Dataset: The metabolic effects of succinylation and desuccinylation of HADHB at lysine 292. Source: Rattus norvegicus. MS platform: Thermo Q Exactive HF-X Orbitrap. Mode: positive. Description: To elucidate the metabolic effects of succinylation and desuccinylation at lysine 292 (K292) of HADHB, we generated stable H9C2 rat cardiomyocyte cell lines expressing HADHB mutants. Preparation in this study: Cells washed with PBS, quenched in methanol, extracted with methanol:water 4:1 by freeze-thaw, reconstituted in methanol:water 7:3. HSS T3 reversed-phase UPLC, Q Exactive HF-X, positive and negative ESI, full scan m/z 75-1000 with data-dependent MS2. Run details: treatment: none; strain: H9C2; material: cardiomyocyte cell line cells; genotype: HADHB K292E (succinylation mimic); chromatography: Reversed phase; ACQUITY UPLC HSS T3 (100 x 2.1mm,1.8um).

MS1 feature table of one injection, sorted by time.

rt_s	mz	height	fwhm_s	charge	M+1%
370	239.2008	1.1e6	14	-	-
370	126.0552	1.1e6	20	-	-
370	115.0949	7.5e5	8	-	-
370	292.2554	7.5e5	11	-	-
371	177.0550	1.8e6	4	-	-
371	223.0963	1.4e6	5	-	-
371	136.9403	1.3e6	24	-	-
372	448.2324	6.7e6	4	1	36
372	263.0823	1.7e6	5	-	-
372	366.3016	1.6e6	13	-	-
372	285.2062	1.1e6	18	-	-
372	254.2113	9.8e5	5	-	-
372	127.0756	8.7e5	8	-	-
372	400.7663	8.4e5	9	-	-
372	269.1741	8.3e5	6	-	-
372	786.5109	8.2e5	5	-	-
372	270.2067	9.3e6	5	1	19
372	275.1617	6.5e6	5	1	16
372	113.0603	4.6e6	5	-	-
372	297.1672	3.7e6	4	-	-
372	275.1861	3.6e6	7	-	-
372	460.2703	2.2e6	4	-	-
372	193.1226	1.0e6	6	-	-
372	291.1360	8.7e5	3	-	-
373	346.3321	5.4e6	7	1	23
373	432.2403	2.8e6	4	-	-
373	291.1590	1.9e6	5	-	-
373	437.1932	1.8e6	4	-	-
373	298.2375	1.3e6	4	-	-
373	165.1276	1.2e6	8	-	-
373	757.6266	1.2e6	11	-	-
373	478.2952	9.5e5	8	-	-
373	761.5031	8.4e5	5	-	-
374	286.3111	3.6e6	8	-	-
374	260.2377	2.0e6	8	-	-
374	95.0608	1.7e6	94	-	-
374	344.2624	1.5e6	33	-	-
374	283.0727	1.2e6	4	-	-
374	405.3685	1.2e6	10	-	-
374	179.1071	9.5e5	13	-	-
